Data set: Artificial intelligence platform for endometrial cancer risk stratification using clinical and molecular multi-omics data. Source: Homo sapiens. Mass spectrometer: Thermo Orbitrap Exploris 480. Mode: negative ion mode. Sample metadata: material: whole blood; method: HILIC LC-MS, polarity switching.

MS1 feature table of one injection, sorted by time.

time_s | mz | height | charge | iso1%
327 | 167.108 | 7.3e5 | - | -
327 | 174.054 | 7.2e5 | - | -
327 | 525.234 | 5.6e5 | 1 | 46
327 | 615.246 | 5.5e5 | - | -
327 | 478.198 | 5.0e5 | - | -
328 | 155.046 | 5.5e6 | 1 | 8
328 | 111.056 | 2.8e6 | - | -
328 | 312.176 | 2.6e6 | 2 | 41
328 | 129.067 | 2.5e6 | - | -
328 | 195.051 | 1.4e6 | - | -
328 | 253.130 | 7.9e5 | - | -
329 | 163.061 | 1.4e6 | - | -
329 | 272.982 | 7.3e5 | - | -
329 | 429.123 | 5.7e5 | - | -
329 | 143.083 | 5.5e5 | - | -
329 | 355.013 | 5.0e5 | - | -
329 | 314.057 | 7.3e5 | - | -
329 | 154.087 | 6.0e5 | - | -
330 | 526.213 | 6.6e6 | 2 | 53
330 | 196.073 | 4.5e6 | 1 | 8
330 | 625.359 | 2.7e6 | 1 | 35
330 | 366.109 | 2.7e6 | - | -
330 | 128.072 | 9.5e5 | - | -
330 | 110.072 | 8.9e5 | - | -
331 | 71.014 | 3.4e6 | - | -
331 | 138.067 | 2.2e6 | 1 | 6
331 | 154.062 | 1.8e6 | 1 | 8
331 | 157.098 | 1.3e6 | - | -
331 | 219.099 | 9.5e5 | - | -
331 | 599.251 | 8.3e5 | 1 | 40
331 | 273.153 | 6.9e5 | - | -
331 | 294.120 | 6.4e5 | - | -
331 | 245.140 | 6.1e5 | - | -
331 | 243.124 | 5.4e5 | - | -
332 | 213.113 | 1.2e6 | - | -
332 | 245.078 | 6.7e5 | - | -
332 | 121.029 | 6.4e5 | - | -
332 | 196.059 | 6.0e5 | - | -
332 | 583.275 | 4.4e5 | - | -
333 | 242.044 | 1.6e6 | - | -
333 | 283.080 | 1.2e6 | - | -
333 | 304.066 | 8.1e5 | - | -
333 | 240.074 | 7.2e5 | - | -
333 | 433.208 | 7.1e5 | - | -
333 | 264.088 | 7.1e5 | - | -
333 | 216.099 | 6.4e5 | - | -
333 | 193.072 | 6.4e5 | - | -
333 | 336.151 | 5.4e5 | - | -
333 | 99.009 | 4.5e5 | - | -
333 | 320.040 | 4.4e5 | - | -
333 | 195.089 | 6.1e6 | 1 | 6
333 | 202.083 | 2.8e6 | - | -
333 | 353.089 | 2.2e6 | - | -
333 | 115.040 | 1.6e6 | - | -
333 | 96.960 | 1.2e6 | - | -
333 | 159.078 | 1.2e6 | - | -
333 | 292.036 | 9.7e5 | - | -
333 | 672.306 | 9.1e5 | 1 | 38
333 | 242.960 | 8.4e5 | - | -
333 | 215.067 | 7.6e5 | - | -
333 | 147.030 | 7.2e5 | - | -
333 | 141.056 | 6.9e5 | - | -
333 | 129.019 | 6.5e5 | - | -
333 | 352.093 | 6.2e5 | - | -
333 | 307.067 | 5.6e5 | - | -
333 | 168.981 | 5.6e5 | - | -
333 | 276.987 | 5.5e5 | - | -
334 | 166.013 | 6.7e6 | - | -
334 | 203.056 | 3.5e6 | 1 | 9
334 | 154.966 | 3.0e6 | - | -
334 | 183.016 | 2.1e6 | - | -
334 | 122.000 | 1.2e6 | - | -
334 | 181.000 | 1.1e6 | - | -
334 | 367.027 | 8.3e5 | - | -
334 | 240.063 | 7.3e5 | - | -
334 | 199.097 | 6.7e5 | - | -
335 | 266.946 | 6.4e6 | 1 | 12
335 | 248.936 | 1.3e6 | - | -
335 | 360.074 | 4.9e5 | - | -
335 | 124.015 | 6.6e6 | 1 | 5
335 | 168.018 | 3.8e6 | - | -
335 | 172.025 | 2.9e6 | 1 | 8
335 | 87.009 | 2.3e6 | - | -
335 | 314.018 | 9.0e5 | - | -
335 | 112.986 | 5.0e5 | - | -
336 | 201.113 | 4.4e5 | - | -
337 | 373.005 | 2.8e6 | 1 | 11
337 | 547.042 | 2.3e6 | 1 | 22
337 | 563.015 | 1.1e6 | 1 | 23
337 | 737.052 | 1.2e6 | 1 | 28
337 | 753.025 | 1.1e6 | 1 | 27
337 | 167.033 | 8.5e5 | - | -
337 | 209.950 | 6.8e5 | - | -
338 | 72.993 | 2.7e6 | - | -
338 | 190.018 | 4.4e5 | - | -
339 | 310.096 | 4.9e5 | - | -
339 | 159.041 | 8.5e5 | - | -
339 | 533.297 | 8.2e5 | 1 | 32
339 | 485.166 | 8.0e5 | 1 | 28
339 | 197.082 | 6.7e5 | - | -
339 | 543.281 | 6.2e5 | 1 | 30
339 | 189.003 | 4.4e5 | - | -
340 | 87.009 | 3.1e6 | - | -
340 | 122.072 | 2.0e6 | - | -
340 | 279.053 | 1.5e6 | 1 | 9
340 | 209.067 | 8.8e5 | - | -
340 | 180.059 | 7.3e5 | 1 | 20
340 | 353.090 | 6.8e5 | 1 | 19
340 | 78.919 | 5.8e5 | - | -
341 | 323.079 | 4.8e6 | 1 | 11
341 | 322.083 | 1.3e6 | - | -
341 | 339.039 | 4.7e5 | - | -
341 | 347.024 | 4.6e5 | - | -
341 | 157.014 | 2.0e6 | - | -
341 | 256.939 | 1.5e6 | - | -
341 | 111.009 | 1.1e6 | - | -
341 | 212.950 | 1.0e6 | - | -
341 | 195.051 | 8.3e5 | - | -
341 | 100.934 | 7.8e5 | - | -
341 | 357.049 | 6.1e5 | 1 | 23
341 | 337.078 | 5.9e5 | - | -
341 | 168.960 | 5.5e5 | - | -
341 | 242.960 | 4.9e5 | - | -
341 | 165.019 | 4.4e5 | - | -
342 | 278.981 | 6.4e6 | 1 | 12
342 | 175.025 | 1.9e6 | 1 | 9
342 | 194.906 | 1.3e6 | - | -
342 | 163.025 | 8.8e5 | - | -
342 | 256.094 | 8.1e5 | - | -
342 | 202.036 | 6.6e5 | - | -
342 | 346.079 | 6.6e5 | - | -
342 | 115.921 | 6.3e5 | - | -
342 | 103.059 | 4.6e5 | - | -
343 | 267.110 | 3.2e6 | 1 | 11
343 | 378.050 | 1.3e6 | 1 | 21
343 | 439.161 | 5.5e5 | 1 | 28
343 | 202.083 | 4.6e5 | - | -
343 | 75.009 | 3.6e6 | - | -
343 | 87.009 | 3.6e6 | 1 | 5
343 | 116.929 | 2.7e6 | - | -
343 | 102.020 | 1.3e6 | - | -
343 | 253.093 | 4.9e5 | - | -
344 | 134.895 | 5.9e6 | - | -
344 | 215.033 | 4.8e6 | - | -
344 | 278.125 | 3.0e6 | 1 | 13
344 | 136.892 | 2.1e6 | - | -
344 | 264.041 | 2.1e6 | 1 | 5
344 | 158.082 | 1.6e6 | 1 | 9
344 | 367.027 | 1.2e6 | 1 | 13
344 | 167.108 | 9.1e5 | - | -
344 | 135.895 | 6.5e5 | - | -
344 | 211.098 | 5.2e5 | - | -
344 | 217.108 | 4.4e5 | - | -
345 | 207.051 | 2.1e6 | 1 | 8
345 | 124.007 | 1.7e6 | - | -
345 | 624.339 | 1.2e6 | 1 | 36
345 | 127.051 | 6.7e5 | - | -
345 | 234.135 | 6.0e5 | - | -
345 | 311.666 | 1.2e6 | 2 | 30
345 | 166.062 | 9.6e5 | 1 | 11
345 | 342.120 | 5.7e5 | 1 | 17
346 | 122.072 | 3.8e6 | 1 | 8
346 | 149.046 | 3.6e6 | 1 | 6
346 | 367.105 | 3.5e6 | 1 | 15
346 | 191.056 | 2.7e6 | 1 | 8
346 | 205.083 | 9.7e5 | - | -
346 | 366.109 | 9.0e5 | - | -
346 | 346.126 | 7.0e5 | 1 | 20
346 | 155.046 | 4.8e5 | - | -
346 | 154.062 | 2.2e6 | 1 | 6
346 | 125.018 | 9.3e5 | - | -
347 | 72.993 | 4.9e6 | 1 | 3
348 | 253.057 | 1.4e6 | 1 | 11
349 | 187.098 | 1.2e6 | 1 | 10
349 | 383.065 | 9.0e5 | 1 | 14
350 | 105.019 | 5.7e5 | - | -
350 | 236.861 | 9.6e5 | - | -
350 | 567.318 | 5.7e5 | 1 | 37
352 | 145.062 | 6.2e5 | - | -
353 | 195.051 | 6.5e6 | 1 | 7
353 | 350.869 | 9.5e5 | 1 | 6
354 | 252.892 | 5.9e5 | - | -
354 | 75.009 | 1.7e6 | - | -
355 | 165.005 | 1.7e6 | 1 | 5
355 | 103.040 | 1.5e6 | - | -
355 | 290.020 | 1.5e6 | 1 | 9
355 | 74.025 | 9.4e5 | - | -
356 | 327.976 | 3.7e6 | 1 | 6
356 | 879.894 | 8.5e5 | 1 | 25
356 | 119.017 | 7.9e5 | - | -
356 | 365.932 | 7.1e5 | - | -
356 | 425.953 | 7.8e5 | - | -
356 | 245.043 | 7.1e5 | - | -
356 | 89.026 | 4.5e5 | - | -
357 | 150.023 | 1.0e6 | - | -
357 | 221.031 | 7.0e5 | - | -
357 | 448.847 | 4.5e5 | - | -
358 | 72.993 | 1.9e6 | - | -
358 | 102.056 | 1.9e6 | - | -
358 | 503.196 | 1.1e6 | 1 | 31
359 | 214.049 | 4.9e5 | - | -
360 | 187.001 | 1.4e6 | - | -
360 | 257.036 | 1.1e6 | - | -
360 | 824.723 | 9.2e5 | 1 | 46
360 | 105.019 | 7.4e5 | - | -
360 | 184.098 | 4.9e5 | - | -
361 | 394.878 | 2.4e6 | - | -
361 | 644.800 | 1.4e6 | - | -
361 | 922.700 | 1.2e6 | 1 | 50
361 | 1022.674 | 1.1e6 | - | -
361 | 1036.707 | 1.0e6 | - | -
361 | 338.929 | 7.1e5 | - | -
361 | 434.948 | 5.8e5 | - | -
361 | 200.033 | 5.7e5 | - | -
361 | 1070.664 | 5.1e5 | 1 | 92
362 | 408.911 | 8.1e6 | 1 | 10
362 | 392.880 | 8.0e6 | - | -
362 | 742.777 | 1.9e6 | 1 | 18
362 | 940.730 | 1.2e6 | 1 | 25
362 | 1020.676 | 9.2e5 | 1 | 71
362 | 114.980 | 8.2e5 | - | -
362 | 805.755 | 8.0e5 | 1 | 68
362 | 853.745 | 6.4e5 | - | -
362 | 804.755 | 6.1e5 | - | -
362 | 336.971 | 5.6e5 | - | -
362 | 1119.655 | 5.2e5 | - | -
362 | 972.686 | 5.2e5 | 1 | 81
362 | 904.233 | 4.6e5 | 1 | 63
362 | 240.952 | 4.5e5 | - | -
362 | 786.786 | 7.4e6 | 1 | 17
362 | 490.857 | 5.3e6 | - | -
362 | 604.865 | 4.6e6 | 1 | 15
362 | 840.753 | 3.1e6 | 1 | 20
362 | 156.998 | 1.4e6 | - | -
362 | 854.742 | 1.3e6 | 1 | 52
362 | 984.738 | 1.2e6 | 1 | 21
362 | 903.732 | 1.1e6 | 1 | 80
362 | 507.892 | 1.0e6 | - | -
362 | 1120.653 | 9.1e5 | 1 | 41
362 | 436.906 | 6.7e5 | - | -
362 | 844.751 | 6.7e5 | - | -
362 | 953.718 | 6.7e5 | 1 | 47
362 | 608.862 | 5.2e5 | - | -
362 | 87.200 | 5.1e5 | - | -
362 | 158.970 | 4.4e5 | - | -
363 | 286.060 | 4.3e6 | - | -
363 | 508.886 | 2.6e6 | 1 | 15
363 | 166.018 | 2.3e6 | - | -
363 | 114.056 | 2.3e6 | - | -
363 | 384.037 | 2.1e6 | - | -
363 | 142.975 | 1.9e6 | - | -
363 | 132.946 | 1.6e6 | - | -
363 | 328.900 | 1.1e6 | - | -
363 | 426.877 | 9.4e5 | - | -
363 | 662.766 | 8.1e5 | - | -
363 | 860.717 | 5.8e5 | - | -
363 | 330.898 | 5.8e5 | - | -
363 | 762.740 | 5.5e5 | - | -
363 | 134.944 | 5.4e5 | - | -
363 | 228.064 | 5.4e5 | - | -
363 | 428.875 | 5.1e5 | - | -
363 | 664.764 | 5.0e5 | - | -
364 | 130.051 | 2.5e6 | - | -
364 | 1082.714 | 7.6e5 | 1 | 37
364 | 574.819 | 4.6e5 | - | -
364 | 632.860 | 4.5e5 | - | -
364 | 479.948 | 7.3e6 | 1 | 16
364 | 577.925 | 4.2e6 | - | -
364 | 690.808 | 2.3e6 | - | -
364 | 813.814 | 2.2e6 | - | -
364 | 911.792 | 2.1e6 | - | -
364 | 788.785 | 1.9e6 | - | -
364 | 717.836 | 1.8e6 | - | -
364 | 579.924 | 1.7e6 | - | -
364 | 689.813 | 1.3e6 | - | -
364 | 535.914 | 1.3e6 | - | -
364 | 913.791 | 1.2e6 | 1 | 26
364 | 650.874 | 1.1e6 | 1 | 23
364 | 871.855 | 1.0e6 | - | -
364 | 1038.707 | 9.0e5 | - | -
364 | 1009.768 | 8.1e5 | - | -
364 | 775.877 | 8.1e5 | 1 | 40
364 | 633.891 | 8.0e5 | - | -
364 | 918.245 | 7.7e5 | 1 | 49
364 | 952.722 | 6.6e5 | - | -
364 | 88.044 | 5.9e5 | - | -
364 | 1107.743 | 5.7e5 | - | -
364 | 1109.742 | 5.4e5 | - | -
364 | 88.037 | 5.4e5 | - | -
364 | 871.780 | 5.3e5 | - | -
364 | 537.913 | 5.2e5 | - | -
364 | 967.234 | 4.7e5 | 1 | 91
364 | 790.784 | 4.7e5 | - | -
364 | 932.755 | 4.6e5 | - | -
364 | 1038.785 | 4.5e5 | - | -
365 | 506.888 | 6.9e6 | - | -
365 | 744.852 | 6.0e6 | 1 | 20
365 | 980.742 | 4.4e6 | 1 | 24
365 | 675.902 | 3.1e6 | 1 | 19
365 | 410.909 | 2.7e6 | 1 | 10
365 | 687.814 | 2.5e6 | - | -
365 | 1078.718 | 1.9e6 | 1 | 31
365 | 454.918 | 1.4e6 | 1 | 14
365 | 940.805 | 1.3e6 | - | -
365 | 552.896 | 1.2e6 | - | -
365 | 592.830 | 1.1e6 | - | -
365 | 356.940 | 9.4e5 | - | -
365 | 1011.766 | 8.1e5 | 1 | 27
365 | 1176.695 | 7.9e5 | 1 | 37
365 | 869.255 | 7.5e5 | 1 | 56
365 | 519.883 | 7.1e5 | - | -
365 | 76.313 | 6.8e5 | - | -
365 | 1118.655 | 6.1e5 | - | -
365 | 902.734 | 5.5e5 | - | -
365 | 71.876 | 5.3e5 | - | -
365 | 287.064 | 4.7e5 | - | -
366 | 310.934 | 5.3e6 | 1 | 8
366 | 842.829 | 2.9e6 | 1 | 30
366 | 886.762 | 2.0e6 | 1 | 24
366 | 492.855 | 1.9e6 | - | -
366 | 938.731 | 1.8e6 | 1 | 25
366 | 748.850 | 1.0e6 | - | -
366 | 591.835 | 9.2e5 | - | -
366 | 942.805 | 8.5e5 | - | -
366 | 846.826 | 5.4e5 | - | -
366 | 1002.706 | 5.2e5 | - | -
366 | 1040.783 | 4.9e5 | - | -
366 | 1180.689 | 4.8e5 | - | -
366 | 579.991 | 4.4e5 | - | -
366 | 715.837 | 3.0e6 | 1 | 18
366 | 74.025 | 2.2e6 | - | -
366 | 773.878 | 1.9e6 | 1 | 19
366 | 815.812 | 1.5e6 | 1 | 26
366 | 814.816 | 6.0e5 | - | -
366 | 408.934 | 5.7e5 | - | -
366 | 951.724 | 5.4e5 | - | -
366 | 912.794 | 5.0e5 | - | -
367 | 381.971 | 7.2e6 | 1 | 12
367 | 130.051 | 2.7e6 | - | -
367 | 617.860 | 2.3e6 | 1 | 14
367 | 283.994 | 2.2e6 | 1 | 30
367 | 481.947 | 2.0e6 | - | -
367 | 225.028 | 1.6e6 | - | -
367 | 437.938 | 1.3e6 | 1 | 13
367 | 421.906 | 1.2e6 | - | -
367 | 508.975 | 8.6e5 | - | -
367 | 578.929 | 7.2e5 | - | -
367 | 339.961 | 6.8e5 | - | -
367 | 873.855 | 4.9e5 | - | -
367 | 420.982 | 4.5e5 | - | -
367 | 845.829 | 4.4e5 | - | -
368 | 215.044 | 7.0e6 | 1 | 6
368 | 245.054 | 6.9e6 | 1 | 7
368 | 182.970 | 2.9e6 | - | -
368 | 212.981 | 2.3e6 | - | -
368 | 310.958 | 2.2e6 | 1 | 9
368 | 280.947 | 2.1e6 | - | -
368 | 87.009 | 1.5e6 | - | -
368 | 228.028 | 1.1e6 | - | -
368 | 254.055 | 9.4e5 | - | -
368 | 410.998 | 7.7e5 | - | -
368 | 108.012 | 7.0e5 | - | -
368 | 378.924 | 6.7e5 | - | -
368 | 869.782 | 6.1e5 | - | -
368 | 606.952 | 5.9e5 | - | -
368 | 127.051 | 4.6e6 | - | -
368 | 257.066 | 1.2e6 | - | -
368 | 145.062 | 9.4e5 | - | -
368 | 292.009 | 4.5e5 | - | -
369 | 132.946 | 4.8e6 | - | -
369 | 130.087 | 4.1e6 | - | -
369 | 217.030 | 3.3e6 | - | -
369 | 124.007 | 2.6e6 | - | -
369 | 128.035 | 2.5e6 | - | -
369 | 101.024 | 1.7e6 | - | -
369 | 426.877 | 1.6e6 | - | -
369 | 179.056 | 1.2e6 | - | -
369 | 175.025 | 1.0e6 | - | -
369 | 145.014 | 1.0e6 | - | -
369 | 135.030 | 9.7e5 | - | -
369 | 167.021 | 8.8e5 | - | -
369 | 163.061 | 5.8e5 | - | -
369 | 180.067 | 5.4e5 | - | -
370 | 246.038 | 1.0e6 | - | -
370 | 112.052 | 1.0e6 | - | -
370 | 187.109 | 9.5e5 | - | -
370 | 284.065 | 8.1e5 | - | -
370 | 760.743 | 5.6e5 | - | -
370 | 74.025 | 5.5e6 | - | -
370 | 253.984 | 9.4e5 | - | -
370 | 449.938 | 6.6e5 | - | -
370 | 941.806 | 4.6e5 | - | -
371 | 275.065 | 5.3e6 | 1 | 10
371 | 509.959 | 2.1e6 | 1 | 17
371 | 411.982 | 1.9e6 | - | -
371 | 287.076 | 1.9e6 | - | -
371 | 607.935 | 1.3e6 | 1 | 19
371 | 351.961 | 1.1e6 | - | -
371 | 705.912 | 7.1e5 | - | -
371 | 855.836 | 6.2e5 | - | -
